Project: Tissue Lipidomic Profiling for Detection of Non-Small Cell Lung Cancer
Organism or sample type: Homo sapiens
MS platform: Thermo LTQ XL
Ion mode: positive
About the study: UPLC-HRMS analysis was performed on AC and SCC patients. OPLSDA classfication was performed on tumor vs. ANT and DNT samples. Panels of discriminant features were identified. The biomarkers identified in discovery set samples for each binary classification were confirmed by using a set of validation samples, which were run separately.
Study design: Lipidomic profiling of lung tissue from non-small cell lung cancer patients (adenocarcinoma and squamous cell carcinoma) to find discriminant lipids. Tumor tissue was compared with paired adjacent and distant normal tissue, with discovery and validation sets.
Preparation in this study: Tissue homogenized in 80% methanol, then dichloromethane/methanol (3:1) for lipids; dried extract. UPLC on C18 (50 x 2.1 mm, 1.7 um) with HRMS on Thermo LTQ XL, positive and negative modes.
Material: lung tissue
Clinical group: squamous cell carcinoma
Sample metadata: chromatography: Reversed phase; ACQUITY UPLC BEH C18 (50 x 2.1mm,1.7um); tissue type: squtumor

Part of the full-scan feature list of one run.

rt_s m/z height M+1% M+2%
807 782.604 1.8e7 50 -
807 748.620 1.5e7 40 12
808 774.600 7.7e7 49 14
808 902.699 1.5e7 58 -
808 850.631 1.5e7 56 -
809 784.666 6.4e7 49 15
809 824.615 1.5e7 51 -
811 815.692 2.6e8 47 12
811 872.637 2.0e7 49 16
811 766.655 1.8e7 48 13
813 690.603 5.8e7 46 -
813 800.652 4.9e7 43 -
813 894.693 4.9e7 57 -
813 846.621 4.7e7 49 15
813 790.686 4.1e7 26 -
813 876.683 2.9e7 55 -
813 830.661 1.3e7 43 -
813 826.629 1.1e7 42 24
813 746.605 1.1e7 - -
813 774.636 1.1e7 53 -
814 827.701 6.7e7 57 16
814 814.631 2.3e7 - -
814 826.668 1.8e7 - -
814 666.639 1.2e7 45 12
814 716.618 9.9e6 50 -
814 856.678 8.4e6 69 -
815 753.562 8.2e6 - -
816 801.685 4.3e8 49 13
816 634.613 2.2e7 41 -
818 832.240 2.4e7 71 60
818 815.633 1.2e7 - -
818 833.709 1.0e7 54 16
818 608.597 9.7e6 45 -
819 878.699 1.3e8 58 16
820 776.652 1.6e7 47 22
820 829.683 1.6e7 - -
820 616.602 1.3e7 41 -
821 852.683 5.0e7 53 -
821 904.714 1.4e7 60 -
822 834.636 4.5e7 46 -
822 831.696 1.2e7 47 -
823 758.605 3.8e7 50 9
823 605.550 8.1e6 45 16
824 640.587 4.8e7 44 9
824 854.697 3.5e7 53 12
824 808.621 2.0e7 48 -
824 645.542 1.8e7 42 9
824 103.112 8.4e6 - -
826 632.632 7.6e7 50 10
826 666.603 3.7e7 46 -
826 1136.803 3.5e7 66 23
826 663.453 3.3e7 45 12
826 580.602 1.2e7 40 -
826 784.621 1.1e7 45 -
826 680.480 1.0e7 49 13
827 606.618 4.2e7 42 12
827 798.681 2.3e7 51 12
827 692.618 1.2e7 50 14
827 810.635 9.0e6 41 -
828 870.694 2.5e8 60 17
828 844.678 2.3e8 52 16
828 920.709 7.5e7 58 -
828 946.724 9.6e6 51 -
829 841.715 9.6e7 54 16
829 818.662 5.0e7 50 14
829 670.610 2.8e7 49 -
830 974.749 2.9e7 63 25
830 706.681 1.2e7 - -
831 648.629 5.6e8 47 -
831 630.618 3.1e8 47 -
833 815.700 1.7e9 51 14
833 837.682 2.0e7 52 -
835 622.613 1.6e8 46 10
835 604.602 9.5e7 42 -
835 896.709 7.5e7 55 -
835 674.644 1.3e7 46 -
837 828.646 2.3e7 48 18
840 802.631 2.5e7 48 17
840 852.646 1.0e7 66 -
841 794.686 4.3e7 54 12
842 812.697 1.8e8 - -
842 813.688 7.6e7 - -
842 874.652 3.2e7 49 15
842 828.684 3.1e7 46 -
843 650.639 6.7e7 50 11
843 834.678 2.0e7 53 18
843 906.258 1.5e7 76 71
843 858.692 9.3e6 54 -
844 819.720 1.2e7 19 -
845 624.629 1.7e7 45 10
846 830.698 3.8e7 63 17
846 906.730 1.4e7 66 -
846 644.634 9.8e6 42 14
848 829.716 5.2e7 - -
848 856.714 2.6e7 55 -
848 662.644 1.9e7 46 -
849 804.683 2.2e7 49 12
849 668.654 9.1e6 47 -
850 636.629 9.0e7 48 11
850 618.618 5.3e7 45 -
850 880.715 4.6e7 58 27
850 658.610 1.4e7 48 10
852 666.639 1.3e7 42 -
852 786.635 1.2e7 43 -
852 668.618 1.2e7 43 -
853 694.634 1.9e7 47 12
853 836.651 8.3e6 40 -
856 720.650 1.5e7 48 12
857 898.725 1.6e8 57 18
857 948.740 1.7e7 61 -
857 608.634 1.7e7 40 10
858 872.710 2.1e8 58 18
858 846.694 1.4e8 54 17
858 634.647 7.0e7 46 11
858 812.653 1.8e7 - -
859 922.725 5.4e7 60 -
859 924.739 3.3e7 52 -
859 698.641 8.7e6 43 11
860 676.660 4.5e7 44 12
860 658.649 2.0e7 50 -
862 843.731 6.3e7 56 16
863 708.697 1.9e7 45 12
864 650.645 6.0e8 47 11
864 632.634 3.4e8 47 -
864 672.626 5.5e7 45 -
864 699.595 2.9e7 49 -
864 856.677 1.0e7 56 -
864 688.600 9.1e6 49 -
865 980.277 1.0e7 94 95
866 830.663 3.8e7 50 17
868 840.728 1.2e7 50 -
872 886.724 8.2e6 65 19
873 653.663 1.8e7 24 4
875 832.714 2.0e7 52 17
875 858.729 1.1e7 56 -
875 950.756 9.5e6 54 -
877 664.660 2.2e7 43 11
877 646.650 1.2e7 47 -
878 722.665 3.2e7 50 14
878 696.650 2.0e7 46 10
878 701.605 1.3e7 42 10
878 727.621 1.2e7 52 13
880 748.681 1.2e7 54 12
881 926.757 4.0e7 59 18
881 577.519 8.2e6 43 -
882 900.741 1.1e8 60 17
882 874.726 9.4e7 56 17
882 636.665 1.9e7 52 11
882 952.771 9.3e6 59 -
884 738.660 1.0e7 53 15
884 1054.296 8.6e6 102 94
886 764.675 1.3e7 57 16
888 678.676 4.2e7 49 12
888 660.665 2.2e7 49 -
888 700.657 1.2e7 54 11
891 772.648 1.5e7 48 12
893 365.105 1.8e7 15 -
893 968.770 1.3e7 74 -
894 103.112 1.2e7 - -
895 894.731 1.4e7 58 19
895 406.329 1.0e7 26 -
896 880.718 5.7e8 65 22
896 863.691 2.0e8 67 22
896 885.673 6.9e7 64 21
896 197.081 4.8e7 11 -
896 921.743 2.5e7 79 -
896 901.646 1.9e7 63 27
900 122.081 1.8e7 - -
900 623.503 1.2e7 41 -
901 750.697 1.6e7 53 15
901 573.488 1.0e7 42 9
902 724.681 1.6e7 52 15
902 954.788 1.5e7 63 21
905 599.503 1.7e8 44 10
905 928.772 2.4e7 58 20
906 902.756 1.5e7 57 20
906 814.687 1.3e7 - -
906 868.738 9.3e6 58 -
907 766.691 1.4e7 50 -
908 625.519 2.2e7 47 -
908 996.801 1.5e7 75 -
909 944.769 2.3e7 71 -
909 970.785 1.8e7 71 -
909 792.707 1.3e7 54 -
910 894.755 1.8e7 61 -
912 818.722 1.0e7 54 -
913 683.600 1.9e8 45 11
913 705.582 3.6e7 46 12
913 742.677 1.8e7 56 15
913 741.653 1.4e7 - -
913 721.556 1.3e7 44 19
913 714.642 1.3e7 44 11
914 700.628 7.4e8 47 12
917 946.785 5.3e7 67 -
919 920.770 8.5e7 65 -
920 714.617 9.8e6 53 -
922 870.754 3.8e7 62 -
922 844.738 1.9e7 60 -
922 998.816 1.3e7 76 -
923 972.800 2.7e7 68 -
924 896.770 1.2e8 62 -
926 922.785 9.9e7 65 -
927 794.723 2.1e7 52 -
927 122.081 2.0e7 - -
927 768.708 8.2e6 56 22
929 846.754 6.2e7 60 -
929 820.738 4.0e7 54 17
929 1000.831 1.5e7 - -
930 601.519 7.6e7 45 -
930 575.503 9.5e6 43 -
931 872.770 1.6e8 60 -
931 690.618 3.4e7 56 13
933 948.801 7.0e7 67 -
933 975.819 2.5e7 - -
935 627.534 2.4e7 46 -
936 974.816 3.7e7 - -
937 1001.835 1.1e7 - -
940 950.816 7.6e7 65 -
940 122.081 2.1e7 - -
940 716.633 1.8e7 56 -
941 898.785 1.9e8 63 -
941 924.801 1.5e8 68 -
941 903.740 8.2e6 64 -
942 666.618 3.1e7 49 12
943 369.351 1.5e8 30 4
946 692.633 3.9e7 50 15
946 122.081 2.5e7 - -
946 977.835 2.4e7 - -
946 1002.846 1.6e7 68 -
947 822.754 6.9e7 55 16
947 796.738 2.7e7 50 15
948 874.785 3.2e8 62 18
948 848.770 1.9e8 61 19
948 879.740 1.1e7 47 -
949 900.801 2.1e8 63 -
949 718.649 3.4e7 54 15
950 976.831 3.4e7 - -
951 905.755 8.5e6 62 -
954 926.816 1.8e8 64 -
955 952.832 1.0e8 67 -
955 862.785 1.3e7 66 -
955 836.769 1.1e7 65 -
955 931.771 8.7e6 60 -
956 888.800 1.3e7 64 -
957 978.846 3.6e7 70 -
957 122.081 2.3e7 - -
958 603.535 2.6e7 41 -
958 577.519 2.5e7 37 -
958 1004.858 1.3e7 70 -
962 680.480 8.2e6 - -
963 122.081 2.3e7 - -
964 876.801 3.1e8 61 19
964 369.351 2.1e8 30 4
964 902.816 2.0e8 63 -
964 850.785 1.9e8 58 19
964 881.756 1.8e7 54 -
964 668.633 1.4e7 45 15
964 907.771 1.4e7 56 -
964 855.740 1.1e7 56 17
965 551.503 1.0e7 40 10
966 824.770 1.2e8 60 17
969 928.831 8.4e7 64 -
969 746.680 1.4e7 55 15
971 954.847 6.8e7 64 -
972 980.863 3.1e7 71 -
972 864.801 1.4e7 62 -
972 890.816 1.3e7 73 -
973 1006.877 1.2e7 73 -
979 904.832 1.7e8 62 21
979 930.847 8.2e7 63 23
979 909.787 1.4e7 47 -
979 605.550 8.5e6 38 -
980 878.816 1.5e8 62 19
980 956.861 2.9e7 71 -
980 883.771 1.2e7 60 -
983 852.801 1.1e8 59 20
984 857.756 9.9e6 59 18
985 982.878 1.9e7 72 -
986 122.081 2.2e7 - -
987 1008.892 1.2e7 65 -
994 932.863 4.9e7 65 23
994 958.879 3.5e7 68 23
996 906.848 4.8e7 62 20
996 984.894 1.8e7 75 -
998 880.832 4.9e7 57 19
1000 1010.909 9.5e6 78 -
1008 986.911 2.3e7 71 -
1008 1012.926 9.0e6 70 -
1009 960.895 2.9e7 68 25
1011 934.879 1.6e7 63 25
1013 908.863 1.2e7 57 20
1022 1014.942 1.0e7 72 26
1023 988.926 1.8e7 70 25
1024 962.910 1.0e7 68 25
